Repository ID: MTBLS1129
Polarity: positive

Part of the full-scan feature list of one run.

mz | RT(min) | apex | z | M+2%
367.998 | 0.86 | 1.6e3 | - | -
283.024 | 0.86 | 4.3e3 | - | -
91.054 | 0.86 | 4.0e3 | - | -
349.983 | 0.87 | 3.9e3 | - | -
317.996 | 0.87 | 2.5e3 | 1 | -
218.974 | 0.87 | 2.5e3 | - | -
325.913 | 0.87 | 2.1e3 | - | -
255.945 | 0.88 | 7.3e3 | - | -
173.000 | 0.88 | 4.2e3 | - | -
241.976 | 0.89 | 1.8e3 | - | -
301.075 | 0.89 | 2.5e3 | - | -
189.520 | 0.90 | 2.0e3 | - | -
272.960 | 0.91 | 6.9e3 | - | -
202.037 | 0.91 | 3.4e3 | - | -
419.063 | 0.91 | 2.4e3 | - | -
240.972 | 0.91 | 2.4e3 | - | -
348.986 | 0.91 | 1.6e3 | - | -
186.922 | 0.91 | 1.5e3 | - | -
331.993 | 0.92 | 3.1e3 | - | -
190.004 | 0.92 | 2.4e3 | - | -
180.517 | 0.92 | 1.8e3 | - | -
322.076 | 0.92 | 5.0e3 | - | -
86.096 | 0.92 | 4.0e3 | - | -
256.984 | 0.92 | 1.7e3 | - | -
216.053 | 0.93 | 7.3e3 | - | -
132.102 | 0.93 | 6.0e3 | - | -
344.058 | 0.93 | 4.5e3 | - | -
360.025 | 0.93 | 3.9e3 | - | -
275.990 | 0.93 | 1.9e3 | - | -
378.035 | 0.93 | 1.6e3 | - | -
443.975 | 0.93 | 1.5e3 | 1 | -
300.005 | 0.93 | 2.4e3 | - | -
304.066 | 0.93 | 2.1e3 | - | -
271.913 | 0.94 | 2.1e3 | - | -
275.087 | 0.94 | 1.8e3 | - | -
165.050 | 0.95 | 3.8e3 | - | -
229.152 | 0.95 | 1.9e3 | - | -
254.997 | 0.96 | 3.8e3 | - | -
186.037 | 0.96 | 1.6e3 | - | -
220.166 | 0.96 | 2.3e3 | - | -
241.999 | 0.96 | 2.1e3 | - | -
255.000 | 0.97 | 4.2e3 | - | -
241.995 | 0.97 | 2.3e3 | - | -
344.875 | 0.97 | 2.0e3 | - | -
259.977 | 0.97 | 1.8e3 | - | -
275.987 | 0.97 | 2.5e3 | - | -
271.916 | 0.98 | 2.8e3 | - | -
325.918 | 0.98 | 2.7e3 | - | -
279.907 | 0.98 | 2.7e3 | - | -
302.932 | 0.98 | 1.8e3 | - | -
250.077 | 0.99 | 2.6e3 | - | -
236.992 | 0.99 | 2.6e3 | - | -
275.090 | 1.00 | 4.5e3 | - | -
86.096 | 1.01 | 6.5e3 | 1 | -
300.005 | 1.01 | 5.2e3 | - | -
292.079 | 1.01 | 2.8e3 | - | -
200.075 | 1.01 | 2.2e3 | - | -
343.068 | 1.01 | 2.1e3 | - | -
347.150 | 1.01 | 1.7e3 | - | -
259.114 | 1.01 | 1.6e3 | - | -
359.041 | 1.01 | 3.9e3 | - | -
234.065 | 1.01 | 3.1e3 | - | -
318.015 | 1.01 | 2.6e3 | - | -
327.052 | 1.01 | 2.5e3 | - | -
318.878 | 1.02 | 1.0e4 | - | -
100.113 | 1.02 | 7.9e3 | - | -
350.836 | 1.02 | 7.5e3 | - | -
220.876 | 1.02 | 6.9e3 | - | -
280.097 | 1.02 | 6.4e3 | - | -
297.923 | 1.02 | 5.9e3 | - | -
458.863 | 1.02 | 4.6e3 | - | -
133.103 | 1.02 | 3.8e3 | - | -
428.001 | 1.02 | 3.1e3 | - | -
461.809 | 1.02 | 2.8e3 | - | -
101.950 | 1.02 | 2.7e3 | - | -
381.034 | 1.02 | 2.6e3 | - | -
250.940 | 1.02 | 2.5e3 | - | -
232.029 | 1.02 | 2.1e3 | - | -
165.981 | 1.02 | 2.0e3 | - | -
334.853 | 1.02 | 2.0e3 | - | -
149.953 | 1.02 | 1.9e3 | - | -
135.118 | 1.02 | 1.8e3 | - | -
102.971 | 1.02 | 1.8e3 | - | -
385.128 | 1.03 | 3.2e3 | 1 | -
301.075 | 1.05 | 2.2e3 | - | -
403.912 | 1.05 | 1.8e3 | - | -
229.152 | 1.05 | 1.7e3 | - | -
325.914 | 1.06 | 2.6e3 | - | -
259.974 | 1.06 | 1.8e3 | - | -
272.933 | 1.06 | 3.9e3 | - | -
239.966 | 1.06 | 3.5e3 | - | -
189.052 | 1.06 | 1.6e3 | - | -
172.999 | 1.07 | 3.9e3 | - | -
302.926 | 1.07 | 1.8e3 | - | -
307.902 | 1.07 | 1.8e3 | - | -
249.918 | 1.07 | 1.7e3 | - | -
357.082 | 1.08 | 2.9e3 | - | -
266.882 | 1.08 | 1.6e3 | - | -
250.080 | 1.08 | 1.6e3 | - | -
279.907 | 1.08 | 2.8e3 | - | -
255.000 | 1.09 | 4.1e3 | - | -
275.987 | 1.09 | 2.6e3 | - | -
215.092 | 1.10 | 6.6e3 | - | -
194.154 | 1.10 | 4.5e3 | - | -
189.007 | 1.11 | 4.2e3 | - | -
331.994 | 1.11 | 1.6e3 | - | -
271.920 | 1.11 | 2.7e3 | - | -
241.156 | 1.11 | 1.6e3 | - | -
302.930 | 1.12 | 1.8e3 | - | -
236.986 | 1.13 | 3.0e3 | - | -
158.961 | 1.13 | 5.4e3 | - | -
278.935 | 1.14 | 1.5e3 | - | -
275.990 | 1.15 | 2.5e3 | - | -
282.907 | 1.15 | 2.5e3 | - | -
239.969 | 1.15 | 4.1e3 | - | -
308.952 | 1.16 | 3.3e3 | - | -
220.169 | 1.16 | 2.7e3 | - | -
230.889 | 1.17 | 2.8e3 | - | -
249.918 | 1.17 | 1.6e3 | - | -
282.903 | 1.17 | 2.5e3 | - | -
403.915 | 1.17 | 1.7e3 | - | -
306.926 | 1.17 | 1.6e3 | - | -
175.049 | 1.18 | 4.9e3 | - | -
239.966 | 1.18 | 4.0e3 | - | -
146.975 | 1.18 | 2.0e3 | - | -
409.868 | 1.18 | 1.6e3 | - | -
211.954 | 1.18 | 1.6e3 | - | -
175.046 | 1.18 | 4.7e3 | - | -
191.939 | 1.18 | 2.0e3 | - | -
247.952 | 1.19 | 1.9e3 | - | -
403.908 | 1.20 | 1.7e3 | - | -
275.987 | 1.20 | 2.7e3 | - | -
216.089 | 1.20 | 2.7e3 | - | -
111.009 | 1.20 | 2.6e3 | - | -
112.006 | 1.22 | 2.6e3 | - | -
260.925 | 1.23 | 1.6e3 | - | -
255.000 | 1.23 | 3.9e3 | - | -
290.085 | 1.25 | 2.2e3 | 1 | -
306.931 | 1.25 | 1.6e3 | - | -
279.907 | 1.25 | 3.3e3 | - | -
282.907 | 1.26 | 2.9e3 | - | -
268.103 | 1.26 | 8.2e3 | 1 | -
153.065 | 1.26 | 3.7e3 | - | -
325.915 | 1.26 | 2.7e3 | - | -
289.926 | 1.27 | 6.5e3 | - | -
254.997 | 1.27 | 3.9e3 | - | -
278.935 | 1.27 | 1.8e3 | - | -
306.928 | 1.27 | 1.7e3 | - | -
204.889 | 1.27 | 1.6e3 | - | -
137.969 | 1.27 | 1.5e3 | - | -
236.989 | 1.29 | 2.6e3 | - | -
403.913 | 1.29 | 1.7e3 | - | -
274.965 | 1.29 | 4.9e3 | - | -
219.156 | 1.30 | 1.7e3 | - | -
145.000 | 1.32 | 5.0e3 | - | -
282.903 | 1.32 | 2.7e3 | - | -
259.974 | 1.33 | 2.2e3 | - | -
261.898 | 1.33 | 1.8e3 | - | -
297.923 | 1.33 | 1.5e3 | - | -
307.908 | 1.33 | 2.7e3 | - | -
220.169 | 1.34 | 3.0e3 | - | -
325.913 | 1.34 | 2.8e3 | - | -
146.975 | 1.34 | 2.0e3 | - | -
173.000 | 1.35 | 3.8e3 | - | -
255.000 | 1.36 | 4.1e3 | - | -
302.926 | 1.36 | 2.0e3 | - | -
260.925 | 1.36 | 1.8e3 | - | -
403.906 | 1.36 | 1.6e3 | - | -
255.942 | 1.37 | 1.1e4 | - | -
216.083 | 1.37 | 2.7e3 | - | -
258.979 | 1.37 | 2.5e3 | - | -
96.964 | 1.38 | 1.7e3 | - | -
220.166 | 1.38 | 2.9e3 | - | -
239.966 | 1.39 | 4.2e3 | - | -
357.077 | 1.39 | 3.9e3 | - | -
275.984 | 1.40 | 3.0e3 | - | -
259.974 | 1.41 | 1.9e3 | - | -
403.906 | 1.44 | 1.6e3 | - | -
322.970 | 1.45 | 1.9e3 | - | -
302.926 | 1.45 | 1.9e3 | - | -
152.056 | 1.47 | 7.9e3 | - | -
306.081 | 1.47 | 4.1e3 | - | -
193.005 | 1.47 | 2.7e3 | - | -
412.076 | 1.48 | 3.9e3 | - | -
371.051 | 1.48 | 3.5e3 | 1 | -
241.999 | 1.48 | 2.4e3 | - | -
220.999 | 1.48 | 7.0e3 | - | -
229.155 | 1.48 | 6.2e3 | - | -
258.130 | 1.48 | 2.9e3 | - | -
482.998 | 1.48 | 2.2e3 | - | -
307.904 | 1.49 | 2.3e3 | - | -
119.035 | 1.49 | 2.3e3 | - | -
237.989 | 1.49 | 2.2e3 | - | -
353.041 | 1.49 | 9.8e3 | 1 | -
429.070 | 1.49 | 3.2e3 | 1 | -
159.027 | 1.50 | 7.9e3 | - | -
96.960 | 1.51 | 1.8e3 | - | -
77.039 | 1.52 | 1.0e4 | - | -
194.154 | 1.52 | 1.0e4 | - | -
100.113 | 1.52 | 7.3e3 | - | -
